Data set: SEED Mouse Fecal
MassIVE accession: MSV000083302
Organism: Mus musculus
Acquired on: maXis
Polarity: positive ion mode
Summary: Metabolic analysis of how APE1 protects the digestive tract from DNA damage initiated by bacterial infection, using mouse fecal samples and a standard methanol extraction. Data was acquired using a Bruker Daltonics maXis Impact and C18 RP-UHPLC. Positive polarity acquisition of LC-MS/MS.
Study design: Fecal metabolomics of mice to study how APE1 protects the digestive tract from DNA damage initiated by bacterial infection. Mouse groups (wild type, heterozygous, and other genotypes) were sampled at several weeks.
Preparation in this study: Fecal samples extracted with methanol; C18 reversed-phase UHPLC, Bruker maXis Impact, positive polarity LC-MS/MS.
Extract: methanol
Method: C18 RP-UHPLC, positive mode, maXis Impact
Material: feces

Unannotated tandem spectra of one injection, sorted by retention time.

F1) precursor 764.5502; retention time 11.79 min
762.277 1
762.530 1
764.550 100

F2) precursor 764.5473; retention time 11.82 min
762.276 1
764.547 100

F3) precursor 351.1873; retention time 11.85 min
121.067 3
123.045 7
163.077 3
179.070 4
179.106 3
181.090 4
183.064 4
193.090 6
195.105 3
209.084 7
211.098 2
221.117 6
223.099 6
235.098 5
235.139 3
237.117 6
251.131 3
261.193 3
263.135 3
275.170 4
277.149 3
285.136 3
291.129 4
291.163 9
293.141 13
293.182 6
349.193 100
351.192 14

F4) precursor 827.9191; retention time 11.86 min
123.045 1
137.060 1
163.078 1
181.090 1
197.084 1
223.101 1
226.959 1
237.116 1
254.118 1
255.125 1
271.123 1
311.154 1
443.232 1
764.211 2
764.544 2
764.883 1
765.219 1
778.884 2
779.220 3
779.554 2
779.895 1
783.893 1
809.552 1
809.802 1
825.443 1
827.920 100

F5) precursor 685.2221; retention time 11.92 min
123.044 8
137.061 7
179.073 3
181.087 3
193.088 3
195.103 4
197.084 4
209.081 4
211.099 3
221.118 2
223.094 2
235.135 3
237.113 6
251.132 3
253.107 2
255.125 6
267.123 2
311.153 3
323.151 3
325.170 3
329.165 4
341.165 3
367.178 2
369.201 2
381.193 3
385.192 2
683.642 3
685.222 100

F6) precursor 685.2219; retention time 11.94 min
123.044 6
137.061 3
181.087 6
193.087 3
195.104 3
197.082 3
209.080 3
223.100 3
237.115 4
239.092 2
251.129 2
253.109 3
253.147 2
255.126 3
269.141 2
279.128 2
295.154 2
323.154 2
325.168 3
329.164 5
343.177 2
381.197 2
385.191 2
673.960 2
683.366 4
683.445 3
683.643 3
685.221 100

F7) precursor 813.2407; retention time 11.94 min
123.045 1
197.084 1
209.080 1
221.118 1
223.105 1
226.955 1
255.124 1
764.208 6
764.540 7
764.873 5
765.209 3
765.554 1
776.780 1
810.296 1
811.496 1
811.580 1
811.735 1
813.240 100

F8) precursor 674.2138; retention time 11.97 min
103.014 3
123.044 7
137.059 3
179.071 2
181.086 6
193.087 4
195.102 6
197.081 3
209.084 2
235.133 2
237.113 3
239.130 3
253.115 3
253.141 4
255.124 3
267.122 2
295.157 3
311.152 4
313.166 2
329.163 7
357.155 3
369.193 4
387.205 3
670.968 3
671.371 4
671.595 4
672.604 3
674.214 100

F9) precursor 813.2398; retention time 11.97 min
123.043 1
137.059 1
181.087 1
195.102 1
197.081 1
209.082 1
211.097 1
226.955 1
235.131 1
237.113 1
251.130 1
253.110 1
255.122 1
271.120 1
295.158 1
399.209 1
425.224 1
764.201 3
764.541 4
764.873 3
765.211 2
765.540 1
809.549 1
810.046 1
811.492 1
811.737 1
813.238 100

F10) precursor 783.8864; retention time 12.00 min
123.043 1
137.060 1
181.086 1
195.103 1
197.080 1
221.117 1
226.955 1
237.116 1
271.119 1
295.154 1
325.165 1
764.202 6
764.539 8
764.873 4
765.205 2
765.526 1
765.773 1
766.029 1
766.521 1
781.548 1
781.717 1
781.744 1
783.886 100

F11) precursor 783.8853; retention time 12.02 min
123.044 1
197.080 1
209.082 1
385.187 1
764.202 3
764.537 4
764.868 1
765.205 1
765.525 1
765.770 1
766.018 1
766.271 1
780.532 1
781.537 1
781.716 1
781.754 1
783.885 100

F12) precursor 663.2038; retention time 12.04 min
123.043 5
137.059 4
158.967 2
179.072 3
181.086 6
183.064 2
193.084 3
195.101 3
197.079 5
209.082 2
211.099 2
226.954 2
237.111 4
251.094 2
251.132 2
255.124 4
271.117 2
329.163 6
341.164 2
343.177 2
345.156 2
355.178 2
357.153 2
367.208 2
661.419 2
661.458 2
661.498 2
663.205 100

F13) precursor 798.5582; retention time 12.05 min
123.042 1
137.059 1
179.071 1
181.085 1
193.083 1
195.102 1
197.082 1
209.079 1
211.095 1
226.952 1
251.130 1
253.108 1
255.122 1
295.156 1
329.165 1
365.200 1
383.174 1
383.213 1
385.185 1
403.200 1
417.221 1
795.552 2
796.552 1
798.558 100

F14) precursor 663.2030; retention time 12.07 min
123.044 6
137.059 3
158.965 2
181.085 3
195.099 3
197.080 5
200.952 2
209.080 2
211.095 2
223.095 2
226.955 3
237.115 4
251.092 2
253.110 2
255.126 4
267.121 2
269.139 2
295.160 2
307.153 2
325.164 2
329.159 2
337.165 2
341.156 2
343.174 2
345.153 2
661.340 4
661.481 3
663.202 100

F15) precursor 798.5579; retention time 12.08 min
123.043 1
137.059 1
179.070 1
181.085 1
197.079 1
209.081 1
223.096 1
226.954 1
237.113 1
253.104 1
253.145 1
255.128 1
337.166 1
415.198 1
783.881 1
795.458 1
795.558 2
795.717 1
796.557 1
798.558 100

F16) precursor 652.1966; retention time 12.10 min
123.043 8
137.058 5
155.071 2
158.966 3
177.091 3
179.070 3
181.084 5
183.062 2
195.100 4
197.081 5
209.084 3
223.094 3
237.114 4
253.142 3
255.124 5
269.136 2
271.114 2
279.125 3
283.118 3
293.138 3
295.155 2
313.165 3
329.163 4
351.178 3
381.195 2
649.358 3
649.463 4
652.195 100

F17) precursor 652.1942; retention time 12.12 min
123.043 13
137.060 5
158.964 2
179.069 4
181.085 7
183.063 3
193.085 5
195.101 5
197.081 6
200.954 4
209.079 5
221.116 3
223.098 3
237.110 8
239.128 3
251.092 2
255.120 2
267.124 3
271.114 4
293.141 4
295.154 6
319.158 3
329.160 5
345.154 3
351.181 3
649.390 3
649.457 4
652.196 100

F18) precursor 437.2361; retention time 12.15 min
121.063 2
123.043 15
132.988 5
137.058 2
163.075 3
165.054 2
177.090 4
179.070 3
181.083 4
184.889 5
191.067 2
193.086 7
195.099 3
207.100 2
209.079 3
223.095 5
235.096 3
235.131 3
237.112 7
249.112 4
251.127 6
263.127 2
308.154 2
309.170 3
361.230 2
434.255 2
435.219 6
437.238 100
